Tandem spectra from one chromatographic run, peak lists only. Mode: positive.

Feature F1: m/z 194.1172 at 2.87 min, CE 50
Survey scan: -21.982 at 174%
over 50%:
135.0441
10 to 50%:
58.0650, 98.0801, 108.1444, 194.1177

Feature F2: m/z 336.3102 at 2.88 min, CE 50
over 50%:
51.6414, 51.9668, 106.1409

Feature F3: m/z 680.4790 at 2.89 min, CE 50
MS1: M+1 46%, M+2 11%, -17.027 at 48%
over 50%:
108.0800, 125.1159, 135.9019, 136.8981, 140.9562, 181.0119, 183.9784, 193.9735, 216.0076, 263.2918, 269.0698, 278.7281, 304.1990, 351.7164, 367.7416, 416.9066, 474.4306, 481.8972, 486.3394, 495.2628, 513.1680, 524.8822, 529.0892, 554.4490, 585.1999, 590.6745, 605.1817, 615.0281

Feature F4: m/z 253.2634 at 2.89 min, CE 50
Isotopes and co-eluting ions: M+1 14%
over 50%:
253.2637
10 to 50%:
50.4486, 53.1666, 63.2741, 100.6379, 128.7354

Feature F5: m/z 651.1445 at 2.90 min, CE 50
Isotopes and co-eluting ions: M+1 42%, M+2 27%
over 50%:
497.1426, 615.1686
10 to 50%:
481.1174, 482.1151, 483.1253, 498.1504, 541.1352, 542.1370, 555.1487, 556.1541, 557.1613, 592.1343, 616.1730, 651.1477
up to 10%:
104.9414, 110.0525, 219.8737, 407.1890, 430.8469, 495.1339, 496.1342, 600.1418, 631.2631

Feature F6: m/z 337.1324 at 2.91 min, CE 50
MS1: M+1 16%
over 50%:
137.0165, 168.0590, 322.1097, 337.1303
10 to 50%:
273.9457

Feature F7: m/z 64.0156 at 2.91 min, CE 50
over 50%:
45.8770, 59.5728

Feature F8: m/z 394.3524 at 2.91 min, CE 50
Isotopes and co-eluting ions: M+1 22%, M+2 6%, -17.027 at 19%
over 50%:
89.0598, 134.0962, 143.1315, 164.8537

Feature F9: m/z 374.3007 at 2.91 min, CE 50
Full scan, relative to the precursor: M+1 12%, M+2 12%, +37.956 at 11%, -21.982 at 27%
over 50%:
56.9735, 57.1481, 59.0796, 66.9215, 110.2413, 121.3865, 192.5576

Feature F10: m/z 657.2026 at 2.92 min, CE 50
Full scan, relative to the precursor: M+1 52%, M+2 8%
over 50%:
236.9697, 240.7402, 309.2951, 320.3346, 414.7426

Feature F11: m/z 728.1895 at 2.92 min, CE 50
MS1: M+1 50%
over 50%:
521.1395, 594.1735
10 to 50%:
133.9376, 221.1595

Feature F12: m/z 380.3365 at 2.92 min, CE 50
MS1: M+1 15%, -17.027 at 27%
over 50%:
66.3926, 108.0760, 197.2222, 341.2081

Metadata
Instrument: Thermo Orbitrap Exploris 240
Sample: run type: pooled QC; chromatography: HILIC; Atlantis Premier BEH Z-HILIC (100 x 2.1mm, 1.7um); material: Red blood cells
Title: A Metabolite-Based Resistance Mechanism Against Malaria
